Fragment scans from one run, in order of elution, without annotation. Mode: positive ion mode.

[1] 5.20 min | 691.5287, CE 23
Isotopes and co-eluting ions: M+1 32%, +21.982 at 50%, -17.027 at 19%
123.1303, 0.01
133.0014, 0.01
160.1547, 0.01
184.0733, 0.10
185.0764, 0.01
302.1243, 0.01
418.0569, 0.01
691.5300, 1.00

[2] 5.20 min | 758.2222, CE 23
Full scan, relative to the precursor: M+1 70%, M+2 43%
88.1122, 0.13
149.0450, 0.12
167.0556, 0.12
184.0736, 0.11
221.0844, 0.24
225.0432, 0.14
239.0952, 0.22
281.0508, 0.43
295.1035, 0.08
299.0616, 1.00
341.0190, 0.12
355.0698, 0.41
359.0282, 0.29
400.2486, 0.04
401.2455, 0.20
415.0365, 0.44
429.0883, 0.59
429.1230, 0.04
475.0034, 0.06
497.5155, 0.04
503.1075, 0.49
758.2239, 0.09

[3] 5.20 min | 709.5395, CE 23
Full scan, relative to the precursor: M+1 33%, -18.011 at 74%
84.9651, 0.49
179.1386, 0.51
184.0734, 1.00
189.1200, 0.47
252.9661, 0.43
524.4411, 0.45
527.1506, 0.50
691.5337, 0.74

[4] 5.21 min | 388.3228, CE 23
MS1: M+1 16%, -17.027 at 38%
89.9005, 0.86
289.1256, 0.97
299.2588, 0.92
358.4232, 1.00

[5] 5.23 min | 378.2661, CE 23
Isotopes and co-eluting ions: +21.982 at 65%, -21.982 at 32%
92.0384, 0.03
92.0707, 0.02
101.9837, 0.03
186.7737, 0.03
378.2663, 1.00

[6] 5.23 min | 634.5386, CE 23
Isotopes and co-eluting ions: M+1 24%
184.0731, 1.00
198.8573, 0.24
207.9486, 0.19
339.9423, 0.17
535.3425, 0.20
567.1772, 0.25

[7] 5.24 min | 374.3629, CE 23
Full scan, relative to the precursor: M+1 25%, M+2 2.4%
326.3418, 0.01
374.3627, 1.00

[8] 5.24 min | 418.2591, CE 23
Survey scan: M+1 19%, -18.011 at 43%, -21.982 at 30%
170.9612, 1.00
207.2082, 0.96
288.9720, 0.87
351.0880, 0.88

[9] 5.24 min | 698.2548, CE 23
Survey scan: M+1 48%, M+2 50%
100.0854, 0.34
184.0732, 0.63
221.0839, 0.49
239.0949, 0.73
274.0087, 0.45
295.1029, 1.00
303.2398, 0.41
314.0276, 0.53
369.1230, 0.82
377.2133, 0.40
599.8081, 0.38
630.7627, 0.47
639.3654, 0.66

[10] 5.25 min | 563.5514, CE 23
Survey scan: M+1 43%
168.0821, 0.85
191.1887, 0.97
211.1761, 1.00
212.9103, 0.77
217.1081, 0.87
264.9496, 0.87

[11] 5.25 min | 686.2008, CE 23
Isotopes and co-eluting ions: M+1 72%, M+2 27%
184.0734, 0.17
221.0842, 0.14
239.0951, 0.09
281.0504, 0.06
295.1032, 0.10
297.1024, 0.06
299.0618, 0.07
341.0180, 0.06
355.0695, 0.39
356.0701, 0.15
357.0676, 0.35
359.0279, 0.23
360.0291, 0.10
361.0264, 0.20
413.3070, 0.19
429.0881, 0.47
430.0891, 0.34
431.0865, 1.00
491.0515, 0.09
568.4258, 0.06
651.5443, 0.24
686.2026, 0.13

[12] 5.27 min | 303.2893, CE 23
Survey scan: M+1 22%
88.9782, 0.70
95.0501, 0.69
187.8788, 0.73
219.1230, 0.81
237.1337, 1.00

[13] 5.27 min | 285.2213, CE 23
202.0655, 0.03
285.2212, 1.00

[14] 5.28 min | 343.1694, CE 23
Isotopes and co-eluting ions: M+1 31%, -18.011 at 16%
56.6200, 0.84
58.7290, 0.83
66.8703, 0.79
115.5477, 0.70
134.8024, 0.76
137.4181, 0.76
138.2169, 0.85
250.7755, 1.00
253.9160, 0.89
260.9708, 0.94
261.6753, 0.83

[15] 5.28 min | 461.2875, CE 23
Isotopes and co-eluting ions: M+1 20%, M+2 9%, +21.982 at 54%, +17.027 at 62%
58.9409, 0.02
65.0872, 0.02
74.0638, 0.02
82.1175, 0.02
97.0584, 0.02
101.9963, 0.02
110.1017, 0.02
346.1575, 0.02
387.2144, 0.03
461.2873, 1.00

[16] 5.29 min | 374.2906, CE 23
326.3409, 1.00

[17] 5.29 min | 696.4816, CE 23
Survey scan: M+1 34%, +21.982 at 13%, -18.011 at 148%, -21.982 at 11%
110.0649, 0.12
123.0315, 0.10
174.9587, 0.11
184.0731, 1.00
258.0479, 0.11
292.0630, 0.10
309.2790, 0.20
424.3104, 0.10
458.7155, 0.12
664.4530, 0.63

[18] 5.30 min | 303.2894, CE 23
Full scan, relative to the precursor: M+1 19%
52.1435, 1.00
113.3913, 0.88
128.5401, 0.93
143.9842, 0.94
151.1845, 0.79
151.3432, 0.86
247.5122, 0.96
251.0173, 0.95

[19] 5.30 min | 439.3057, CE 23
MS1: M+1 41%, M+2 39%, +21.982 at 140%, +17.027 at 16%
62.9992, 0.93
70.8885, 0.81
70.9184, 0.91
383.8258, 1.00
422.1595, 1.00

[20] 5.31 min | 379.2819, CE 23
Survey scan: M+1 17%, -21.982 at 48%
159.9756, 0.02
186.9789, 0.02
197.1673, 0.02
202.0888, 0.03
268.1690, 0.02
379.2853, 1.00

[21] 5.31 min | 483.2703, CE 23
60.8944, 0.57
133.0865, 0.90
202.0656, 1.00
228.2708, 0.62

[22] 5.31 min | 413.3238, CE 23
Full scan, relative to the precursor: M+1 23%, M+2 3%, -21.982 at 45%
301.1408, 0.02
413.3234, 1.00

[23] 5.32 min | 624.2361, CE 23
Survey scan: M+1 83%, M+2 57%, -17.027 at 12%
100.9604, 0.47
126.0970, 0.54
134.0090, 0.65
184.0733, 1.00
202.9893, 0.50
216.1343, 0.47
218.1979, 0.47
222.2824, 0.56
253.3025, 0.57
295.1028, 0.67
341.7273, 0.62
364.4207, 0.57
554.4713, 0.73

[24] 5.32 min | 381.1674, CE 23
93.0978, 0.03
370.1521, 0.03
381.1673, 1.00

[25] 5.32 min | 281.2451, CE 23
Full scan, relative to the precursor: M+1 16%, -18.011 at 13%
57.0700, 0.07
137.1431, 0.05
247.2424, 0.15
263.1646, 0.07
265.2527, 0.14
281.2452, 1.00

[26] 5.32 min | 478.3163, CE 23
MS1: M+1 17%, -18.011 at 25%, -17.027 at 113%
70.9357, 0.78
75.0274, 0.78
158.8870, 0.82
198.1912, 0.93
283.1053, 0.85
310.0857, 0.88
418.9728, 1.00
452.4731, 0.85

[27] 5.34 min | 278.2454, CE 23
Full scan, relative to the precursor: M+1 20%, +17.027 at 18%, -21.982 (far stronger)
52.0029, 0.06
121.0438, 0.07
123.9337, 0.07
173.0637, 0.07
182.8609, 0.07
278.2451, 1.00

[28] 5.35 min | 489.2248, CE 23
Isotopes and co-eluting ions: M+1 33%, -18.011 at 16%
92.1217, 0.03
164.1041, 0.03
223.9735, 0.03
373.1223, 0.03
409.4228, 0.03
414.9886, 0.03
446.2720, 0.05
489.2250, 1.00

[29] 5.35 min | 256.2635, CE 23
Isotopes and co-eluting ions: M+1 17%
256.2632, 1.00

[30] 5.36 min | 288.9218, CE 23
90.9768, 0.92
179.1014, 0.54
220.9348, 1.00
256.2642, 0.96

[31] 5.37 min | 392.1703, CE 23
60.9364, 0.92
82.0359, 1.00
91.0794, 0.95
99.0784, 0.91
229.1609, 0.98

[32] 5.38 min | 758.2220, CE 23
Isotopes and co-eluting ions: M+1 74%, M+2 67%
85.0816, 0.04
149.0446, 0.09
163.8105, 0.05
167.0555, 0.09
168.9144, 0.04
184.0738, 0.14
221.0845, 0.16
225.0435, 0.11
239.0944, 0.24
281.0510, 0.37
295.1036, 0.09
299.0615, 1.00
341.0179, 0.10
355.0700, 0.39
359.0281, 0.41
400.9883, 0.05
415.0359, 0.41
429.0888, 0.52
503.1070, 0.49
747.7113, 0.04

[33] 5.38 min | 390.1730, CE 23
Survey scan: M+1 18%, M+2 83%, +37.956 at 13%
60.2139, 0.92
91.3178, 1.00
142.2530, 0.95
149.1091, 0.91
161.1844, 0.91
281.6611, 0.92
287.4788, 0.89
290.9164, 0.95

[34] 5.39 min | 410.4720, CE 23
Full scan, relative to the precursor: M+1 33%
56.9579, 0.01
58.0422, 0.01
70.0764, 0.01
80.8860, 0.01
269.2747, 0.01
322.7872, 0.01
403.7090, 0.01
410.4718, 1.00

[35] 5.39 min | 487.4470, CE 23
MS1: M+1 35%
125.9086, 0.39
134.0426, 0.41
211.0096, 0.40
337.1882, 0.45
398.8288, 0.48
445.2676, 1.00
469.1828, 0.62

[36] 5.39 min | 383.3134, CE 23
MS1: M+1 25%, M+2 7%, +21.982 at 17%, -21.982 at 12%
97.1014, 0.01
103.8552, 0.02
103.8596, 0.01
159.1498, 0.02
216.2391, 0.02
261.7487, 0.02
282.8454, 0.02
383.3124, 1.00

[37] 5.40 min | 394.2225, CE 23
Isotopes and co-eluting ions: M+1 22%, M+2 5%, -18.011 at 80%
63.9491, 0.97
64.0277, 0.93
82.0876, 0.89
99.1061, 0.99
141.0918, 0.94
319.7889, 1.00
332.9545, 0.98
336.4045, 0.97

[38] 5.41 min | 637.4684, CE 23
133.0858, 1.00
177.1120, 0.87
184.0735, 0.54
202.0656, 0.27
221.1384, 0.39
328.1133, 0.23
371.7364, 0.18
395.0187, 0.20
496.4084, 0.48
505.3384, 0.19
554.0442, 0.22

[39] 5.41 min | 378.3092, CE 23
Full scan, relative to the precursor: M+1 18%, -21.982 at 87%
102.1019, 0.02
102.1064, 0.02
108.0773, 0.02
127.8564, 0.02
166.8797, 0.02
181.8656, 0.02
208.1686, 0.02
213.0903, 0.02
278.9500, 0.02
378.3093, 1.00

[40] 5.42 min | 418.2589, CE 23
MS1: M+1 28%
202.0656, 1.00
364.3181, 0.70

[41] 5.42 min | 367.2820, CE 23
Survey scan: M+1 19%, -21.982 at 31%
50.0315, 0.02
134.1667, 0.02
152.9291, 0.02
168.0908, 0.02
204.1939, 0.02
349.0878, 0.02
367.2821, 1.00

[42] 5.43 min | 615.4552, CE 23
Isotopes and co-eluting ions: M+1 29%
133.0859, 1.00
177.1125, 0.92
221.1385, 0.32
325.3916, 0.22
342.3474, 0.19
422.5066, 0.24
478.4002, 0.19

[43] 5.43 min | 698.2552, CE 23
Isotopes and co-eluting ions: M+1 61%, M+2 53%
77.0799, 0.30
87.8815, 0.32
149.0452, 0.34
184.0737, 1.00
217.9191, 0.30
239.0948, 0.60
295.1030, 0.96
306.7145, 0.27
369.1215, 0.66
557.4182, 0.32

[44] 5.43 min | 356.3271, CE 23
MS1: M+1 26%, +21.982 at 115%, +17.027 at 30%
284.2948, 0.83
286.0099, 1.00
338.3424, 0.70

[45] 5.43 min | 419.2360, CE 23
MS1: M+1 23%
161.8718, 0.58
214.0792, 0.61
246.8674, 0.70
307.1108, 0.66
363.1714, 1.00
406.2094, 0.60

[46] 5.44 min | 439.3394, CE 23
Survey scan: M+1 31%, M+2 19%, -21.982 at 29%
78.9790, 0.02
155.8533, 0.01
179.7982, 0.02
353.2481, 0.03
439.3410, 1.00

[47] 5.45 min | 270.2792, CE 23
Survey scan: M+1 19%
270.2790, 1.00

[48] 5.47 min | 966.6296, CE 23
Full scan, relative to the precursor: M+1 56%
259.1693, 1.00

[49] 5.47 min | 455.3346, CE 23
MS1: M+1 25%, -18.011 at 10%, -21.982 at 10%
71.0122, 0.01
302.0955, 0.01
325.2104, 0.02
432.2640, 0.01
435.8705, 0.01
443.1769, 0.01
455.3345, 1.00

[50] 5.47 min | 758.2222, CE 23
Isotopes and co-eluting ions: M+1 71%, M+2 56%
120.1091, 0.07
184.0734, 1.00
281.0513, 0.14
282.0502, 0.10
299.0622, 0.17
300.0626, 0.18
300.2529, 0.07
301.0603, 0.08
302.0598, 0.11
356.0725, 0.09
360.0281, 0.09
361.0287, 0.09
416.0374, 0.09
429.0883, 0.07
430.0904, 0.12
431.0895, 0.12
432.0857, 0.12
505.1045, 0.11
506.1078, 0.10
594.0471, 0.07
724.9106, 0.07

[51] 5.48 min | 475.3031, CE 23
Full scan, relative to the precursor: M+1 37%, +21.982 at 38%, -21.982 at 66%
84.9828, 0.01
163.7926, 0.01
363.1713, 0.02
368.3414, 0.01
401.2262, 0.01
475.3028, 1.00

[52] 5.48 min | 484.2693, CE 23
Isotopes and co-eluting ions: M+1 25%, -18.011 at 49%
55.0023, 0.13
82.9362, 0.12
89.0598, 0.16
159.0626, 0.14
215.9300, 0.15
272.1351, 0.15
272.2325, 0.13
467.3581, 0.20
484.2745, 1.00

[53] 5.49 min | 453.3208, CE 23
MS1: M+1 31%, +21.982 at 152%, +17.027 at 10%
139.9556, 0.57
163.0423, 0.76
411.1746, 1.00

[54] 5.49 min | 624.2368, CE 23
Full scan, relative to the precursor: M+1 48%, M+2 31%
74.0961, 0.89
250.7550, 1.00
295.1037, 0.89
322.7061, 0.85
415.2369, 0.96

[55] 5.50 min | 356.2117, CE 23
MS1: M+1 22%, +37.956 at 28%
73.0102, 0.75
100.9341, 0.66
222.9589, 0.70
286.0104, 1.00

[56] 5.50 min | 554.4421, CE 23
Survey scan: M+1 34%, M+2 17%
102.1277, 1.00
161.0078, 0.66
237.1800, 0.63
243.8294, 0.58
321.0039, 0.62

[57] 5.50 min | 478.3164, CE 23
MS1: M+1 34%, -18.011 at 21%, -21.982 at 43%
111.9438, 0.72
274.9825, 1.00
292.3271, 0.68
419.7865, 0.72

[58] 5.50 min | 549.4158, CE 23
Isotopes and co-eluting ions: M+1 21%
133.0862, 1.00
177.1124, 0.38
180.4111, 0.33

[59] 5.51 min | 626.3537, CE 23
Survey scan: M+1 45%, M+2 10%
104.8496, 0.84
197.1888, 0.80
349.0551, 0.92
388.2878, 1.00
437.4590, 0.85
522.6868, 0.88

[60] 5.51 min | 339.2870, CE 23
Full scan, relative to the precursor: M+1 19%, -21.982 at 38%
150.8259, 0.01
339.2869, 1.00

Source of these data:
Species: Homo sapiens
Mass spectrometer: Thermo Orbitrap Exploris 240
Study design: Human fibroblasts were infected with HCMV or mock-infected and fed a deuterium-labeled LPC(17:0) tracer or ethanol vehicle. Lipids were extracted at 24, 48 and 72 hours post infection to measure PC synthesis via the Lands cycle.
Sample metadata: strain: HFF-hTERT fibroblasts; time: 72 hours post infection; treatment: HCMV infection (TB40/E-GFP); material: cultured fibroblast cells; chromatography: Reversed phase; Phenomenex Kinetex C18 (100 x 2.1mm,2.6um)
Study: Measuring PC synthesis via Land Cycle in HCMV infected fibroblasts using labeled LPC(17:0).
